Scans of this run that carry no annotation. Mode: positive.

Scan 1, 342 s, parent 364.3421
ion 74.0970: 100.0
ion 57.0705: 12.9
ion 224.1300: 12.2
ion 89.0600: 4.9
ion 71.9068: 3.9
ion 64.0804: 3.7

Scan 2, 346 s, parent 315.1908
ion 62.9824: 100.0
ion 315.1906: 74.1
ion 104.9925: 7.5

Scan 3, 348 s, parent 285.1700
ion 171.0138: 100.0
ion 155.0190: 20.3
ion 237.0971: 17.5
ion 153.0033: 9.1
ion 221.1022: 5.7
ion 194.0296: 3.0

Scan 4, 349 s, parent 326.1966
ion 171.0139: 100.0
ion 237.0970: 39.1
ion 303.1804: 22.4
ion 155.0191: 19.2
ion 221.1022: 14.7
ion 153.0037: 9.8
ion 219.0866: 3.9
ion 194.0307: 2.6
ion 137.0089: 2.1
ion 303.3121: 2.0

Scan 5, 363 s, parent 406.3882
ion 74.0970: 100.0
ion 217.7929: 34.3
ion 217.8201: 28.8
ion 57.0706: 10.7
ion 345.3592: 6.3
ion 303.3183: 5.9
ion 136.8565: 5.0

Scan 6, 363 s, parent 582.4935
ion 74.0969: 100.0
ion 224.1533: 10.6
ion 57.0705: 10.1
ion 64.0271: 3.8

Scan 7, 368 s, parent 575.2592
ion 507.2718: 100.0
ion 218.1220: 96.8
ion 303.3206: 14.1
ion 63.9335: 11.2

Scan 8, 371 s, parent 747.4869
ion 747.4860: 100.0
ion 303.3387: 7.3
ion 575.3336: 5.2
ion 660.6931: 4.4
ion 201.1655: 3.8
ion 643.8269: 3.8

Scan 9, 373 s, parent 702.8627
ion 226.9513: 100.0
ion 90.9771: 73.1
ion 158.9643: 56.1
ion 224.8782: 7.3
ion 362.9259: 7.2
ion 89.0598: 4.2
ion 410.4713: 3.9
ion 134.1487: 3.0

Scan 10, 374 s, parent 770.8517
ion 226.9515: 100.0
ion 90.9771: 63.8
ion 158.9641: 55.2
ion 219.0407: 20.8
ion 362.9272: 11.1
ion 294.9385: 4.4
ion 219.0664: 4.0
ion 598.1660: 3.5
ion 64.9675: 3.3
ion 303.3334: 3.2
ion 687.1268: 3.0
ion 732.5778: 3.0
ion 214.8877: 2.7

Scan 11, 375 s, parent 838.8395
ion 226.9514: 100.0
ion 158.9640: 46.4
ion 90.9770: 39.0
ion 362.9249: 16.3
ion 220.9450: 15.4
ion 226.9767: 6.3
ion 430.9120: 4.0
ion 275.0273: 3.4
ion 294.9379: 3.4
ion 129.1480: 3.3
ion 395.0947: 3.0

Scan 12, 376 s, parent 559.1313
ion 559.1302: 100.0
ion 90.9771: 33.7
ion 82.9453: 32.8
ion 158.9635: 25.8
ion 218.9189: 22.7
ion 226.9510: 16.7
ion 74.0969: 12.5
ion 158.0175: 6.6
ion 64.9459: 5.3

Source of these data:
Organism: Escherichia coli
Acquired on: Q Exactive HF
Preparation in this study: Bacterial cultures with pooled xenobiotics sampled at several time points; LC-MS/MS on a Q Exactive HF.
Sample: time: time point 6; method: Q Exactive HF
Study: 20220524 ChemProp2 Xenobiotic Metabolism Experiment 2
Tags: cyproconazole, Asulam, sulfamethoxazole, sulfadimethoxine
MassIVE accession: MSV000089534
